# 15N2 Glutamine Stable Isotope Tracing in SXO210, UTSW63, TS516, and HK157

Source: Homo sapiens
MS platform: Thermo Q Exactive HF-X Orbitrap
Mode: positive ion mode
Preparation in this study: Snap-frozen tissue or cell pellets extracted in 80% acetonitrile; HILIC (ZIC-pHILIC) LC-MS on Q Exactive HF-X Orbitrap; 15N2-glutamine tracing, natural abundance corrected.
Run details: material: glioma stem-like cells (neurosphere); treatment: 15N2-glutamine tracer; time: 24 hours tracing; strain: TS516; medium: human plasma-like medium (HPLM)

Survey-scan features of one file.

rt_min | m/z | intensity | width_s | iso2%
10.79 | 122.088 | 2.1e4 | 14 | -
10.79 | 282.838 | 2.1e4 | 12 | -
10.81 | 90.074 | 3.9e4 | 14 | -
10.81 | 391.876 | 2.1e4 | 11 | -
10.81 | 93.070 | 2.1e4 | 16 | -
10.83 | 304.898 | 9.1e4 | 39 | -
10.83 | 122.106 | 6.1e4 | 47 | -
10.83 | 382.875 | 5.6e4 | 26 | -
10.83 | 220.925 | 4.2e4 | 28 | -
10.83 | 296.102 | 2.5e4 | 28 | -
10.83 | 121.101 | 2.4e4 | 24 | -
10.85 | 338.883 | 7.9e4 | 40 | -
10.85 | 162.899 | 6.2e4 | 107 | -
10.85 | 200.893 | 4.6e4 | 28 | -
10.85 | 196.877 | 3.5e4 | 26 | -
10.85 | 122.073 | 2.4e4 | 83 | -
10.85 | 178.035 | 2.3e4 | 26 | -
10.87 | 80.948 | 1.1e5 | 101 | -
10.87 | 484.974 | 7.0e4 | 13 | -
10.87 | 278.902 | 5.4e4 | 33 | -
10.87 | 244.932 | 5.3e4 | 47 | -
10.87 | 72.044 | 4.2e4 | 8 | -
10.87 | 175.118 | 3.4e4 | 34 | -
10.87 | 169.133 | 2.9e4 | 8 | -
10.87 | 506.943 | 2.6e4 | 7 | -
10.87 | 370.120 | 2.3e4 | 21 | -
10.89 | 375.007 | 6.0e4 | 76 | -
10.89 | 164.929 | 5.7e4 | 23 | -
10.89 | 156.980 | 5.2e4 | 59 | -
10.89 | 90.074 | 4.1e4 | 16 | -
10.89 | 506.956 | 3.0e4 | 13 | -
10.89 | 303.902 | 2.9e4 | 8 | -
10.89 | 89.034 | 2.7e4 | 20 | -
10.89 | 393.978 | 2.6e4 | 26 | -
10.89 | 164.091 | 2.4e4 | 29 | -
10.89 | 305.898 | 2.3e4 | 39 | -
10.89 | 328.160 | 2.3e4 | 58 | -
10.89 | 374.035 | 2.3e4 | 38 | -
10.89 | 218.936 | 2.2e4 | 34 | -
10.91 | 207.017 | 5.7e4 | 110 | -
10.91 | 134.117 | 2.4e4 | 50 | -
10.91 | 381.078 | 2.4e4 | 70 | -
10.91 | 72.081 | 2.1e4 | 40 | -
10.93 | 104.992 | 1.5e5 | 47 | -
10.93 | 198.007 | 3.0e4 | 12 | -
10.93 | 448.119 | 3.0e4 | 15 | -
10.93 | 316.949 | 2.3e4 | 8 | -
10.95 | 398.849 | 4.3e4 | 36 | -
10.95 | 294.876 | 4.3e4 | 25 | -
10.95 | 80.954 | 2.9e4 | 35 | -
10.95 | 370.981 | 2.8e4 | 31 | -
10.95 | 139.987 | 2.7e4 | 29 | -
10.95 | 174.895 | 2.5e4 | 26 | -
10.95 | 131.121 | 2.5e4 | 11 | -
10.95 | 300.860 | 2.2e4 | 8 | -
10.95 | 316.858 | 2.1e4 | 8 | -
10.97 | 146.925 | 5.2e4 | 83 | -
10.97 | 115.094 | 4.4e4 | 27 | -
10.97 | 213.159 | 3.1e4 | 41 | -
10.97 | 400.886 | 3.1e4 | 35 | -
10.97 | 396.989 | 2.3e4 | 9 | -
10.97 | 339.883 | 2.2e4 | 14 | -
10.99 | 313.175 | 2.1e4 | 11 | -
11.01 | 96.922 | 1.0e5 | 97 | -
11.01 | 122.083 | 6.1e4 | 13 | -
11.01 | 652.840 | 2.3e4 | 29 | -
11.01 | 118.064 | 2.2e4 | 7 | -
11.03 | 252.971 | 6.1e4 | 15 | -
11.03 | 139.050 | 3.3e4 | 14 | -
11.03 | 290.883 | 3.2e4 | 40 | -
11.03 | 193.133 | 2.9e4 | 65 | -
11.03 | 96.927 | 2.7e4 | 83 | -
11.03 | 162.112 | 2.5e4 | 23 | -
11.05 | 162.034 | 1.1e5 | 49 | -
11.05 | 236.997 | 9.7e4 | 13 | -
11.05 | 184.919 | 6.9e4 | 58 | -
11.05 | 72.081 | 6.2e4 | 32 | -
11.05 | 168.945 | 4.3e4 | 11 | -
11.05 | 258.979 | 3.8e4 | 8 | -
11.05 | 246.890 | 2.5e4 | 13 | -
11.05 | 239.148 | 2.3e4 | 19 | -
11.05 | 306.857 | 2.2e4 | 25 | -
11.07 | 194.997 | 2.4e4 | 45 | -
11.07 | 268.945 | 2.3e4 | 7 | -
11.07 | 344.891 | 2.2e4 | 11 | -
11.07 | 156.113 | 2.1e4 | 31 | -
11.09 | 252.047 | 3.5e4 | 9 | -
11.09 | 118.065 | 2.3e4 | 9 | -
11.09 | 339.037 | 2.3e4 | 36 | -
11.09 | 235.080 | 2.2e4 | 40 | -
11.11 | 274.953 | 3.6e4 | 15 | -
11.11 | 214.983 | 3.5e4 | 33 | -
11.11 | 190.071 | 3.2e4 | 8 | -
11.13 | 199.998 | 4.9e4 | 67 | -
11.13 | 465.142 | 4.3e4 | 31 | -
11.15 | 260.906 | 4.5e4 | 7 | -
11.15 | 138.066 | 3.6e4 | 15 | -
11.15 | 606.366 | 2.3e4 | 13 | -
11.15 | 78.956 | 2.3e4 | 11 | -
11.15 | 127.050 | 2.1e4 | 11 | -
11.17 | 424.100 | 7.9e4 | 9 | -
11.17 | 446.082 | 3.9e4 | 6 | -
11.17 | 224.062 | 2.2e4 | 33 | -
11.19 | 136.061 | 1.8e5 | 47 | -
11.19 | 419.314 | 2.8e4 | 66 | -
11.19 | 337.886 | 2.6e4 | 50 | -
11.21 | 286.848 | 3.9e4 | 14 | -
11.21 | 204.153 | 3.7e4 | 8 | -
11.21 | 300.821 | 3.5e4 | 8 | -
11.22 | 102.127 | 5.5e4 | 59 | -
11.22 | 302.822 | 4.3e4 | 7 | -
11.22 | 164.128 | 3.0e4 | 15 | -
11.22 | 299.822 | 2.9e4 | 8 | -
11.22 | 280.850 | 2.5e4 | 7 | -
11.22 | 284.847 | 2.4e4 | 12 | -
11.26 | 122.086 | 3.5e4 | 12 | -
11.26 | 338.340 | 2.9e4 | 21 | -
11.26 | 394.874 | 2.4e4 | 40 | -
11.26 | 118.110 | 2.2e4 | 34 | -
11.32 | 225.042 | 5.3e4 | 26 | -
11.32 | 365.206 | 2.2e4 | 15 | -
11.34 | 158.165 | 3.1e4 | 98 | -
11.34 | 160.096 | 2.8e4 | 18 | -
11.34 | 224.908 | 2.8e4 | 97 | -
11.34 | 354.857 | 2.4e4 | 68 | -
11.34 | 240.094 | 2.4e4 | 50 | -
11.36 | 250.891 | 6.7e4 | 70 | -
11.36 | 251.053 | 3.2e4 | 13 | -
11.36 | 156.990 | 2.3e4 | 8 | -
11.38 | 296.101 | 2.6e4 | 16 | -
11.38 | 420.831 | 2.4e4 | 63 | -
11.38 | 268.132 | 2.3e4 | 23 | -
11.38 | 542.813 | 2.3e4 | 14 | -
11.38 | 198.007 | 2.2e4 | 30 | -
11.38 | 139.987 | 2.1e4 | 7 | -
11.42 | 390.981 | 3.7e4 | 95 | -
11.42 | 252.049 | 2.7e4 | 11 | -
11.42 | 222.087 | 2.5e4 | 27 | -
11.44 | 298.186 | 2.0e5 | 19 | -
11.44 | 239.113 | 3.6e4 | 27 | -
11.44 | 454.876 | 2.3e4 | 12 | -
11.44 | 319.876 | 2.2e4 | 18 | -
11.44 | 85.028 | 2.1e4 | 8 | -
11.46 | 122.078 | 3.8e4 | 7 | -
11.46 | 90.074 | 3.2e4 | 11 | -
11.46 | 149.059 | 3.1e4 | 38 | -
11.46 | 85.076 | 2.2e4 | 82 | -
11.48 | 299.061 | 2.9e4 | 48 | -
11.48 | 121.101 | 2.3e4 | 18 | -
11.48 | 376.992 | 2.3e4 | 22 | -
11.50 | 210.121 | 2.4e4 | 32 | -
11.50 | 89.055 | 2.1e4 | 38 | -
11.52 | 189.159 | 2.7e5 | 15 | -
11.52 | 464.079 | 4.0e4 | 12 | -
11.54 | 207.158 | 3.4e4 | 74 | -
11.56 | 224.836 | 5.4e4 | 40 | -
11.56 | 107.085 | 2.7e4 | 46 | -
11.58 | 448.117 | 3.9e4 | 8 | -
11.58 | 369.248 | 3.8e4 | 22 | -
11.60 | 477.872 | 2.3e4 | 16 | -
11.62 | 90.074 | 4.2e4 | 9 | -
11.62 | 76.076 | 3.0e4 | 21 | -
11.62 | 412.887 | 2.5e4 | 39 | -
11.62 | 352.970 | 2.4e4 | 29 | -
11.62 | 139.987 | 2.3e4 | 21 | -
11.62 | 89.055 | 2.2e4 | 75 | -
11.62 | 204.097 | 2.2e4 | 13 | -
11.62 | 239.148 | 2.1e4 | 15 | -
11.64 | 625.003 | 7.3e4 | 13 | -
11.64 | 618.995 | 4.9e4 | 13 | -
11.64 | 646.984 | 3.2e4 | 12 | -
11.64 | 422.034 | 2.7e4 | 12 | -
11.64 | 234.909 | 2.7e4 | 49 | -
11.64 | 122.087 | 2.3e4 | 25 | -
11.65 | 603.021 | 1.6e5 | 11 | -
11.65 | 97.028 | 7.7e4 | 12 | -
11.65 | 598.065 | 6.3e4 | 9 | -
11.65 | 426.989 | 4.9e4 | 12 | -
11.65 | 662.959 | 4.2e4 | 11 | -
11.65 | 98.919 | 3.1e4 | 7 | -
11.65 | 164.091 | 3.0e4 | 20 | -
11.65 | 684.940 | 2.9e4 | 11 | -
11.65 | 171.132 | 2.5e4 | 23 | -
11.65 | 388.226 | 2.4e4 | 72 | -
11.67 | 640.976 | 5.2e4 | 12 | -
11.67 | 357.248 | 2.8e4 | 9 | -
11.67 | 262.977 | 2.5e4 | 34 | -
11.67 | 110.060 | 2.3e4 | 63 | -
11.67 | 570.788 | 2.2e4 | 22 | -
11.69 | 236.898 | 2.2e4 | 25 | -
11.71 | 223.080 | 3.0e4 | 49 | -
11.73 | 171.112 | 1.9e5 | 69 | -
11.73 | 105.074 | 2.1e4 | 19 | -
11.75 | 314.145 | 3.2e4 | 13 | -
11.75 | 233.967 | 2.9e4 | 21 | -
11.75 | 115.094 | 2.4e4 | 25 | -
11.75 | 399.143 | 2.2e4 | 16 | -
11.75 | 195.087 | 2.2e4 | 13 | -
11.77 | 306.857 | 2.6e4 | 36 | -
11.77 | 89.086 | 2.3e4 | 156 | -
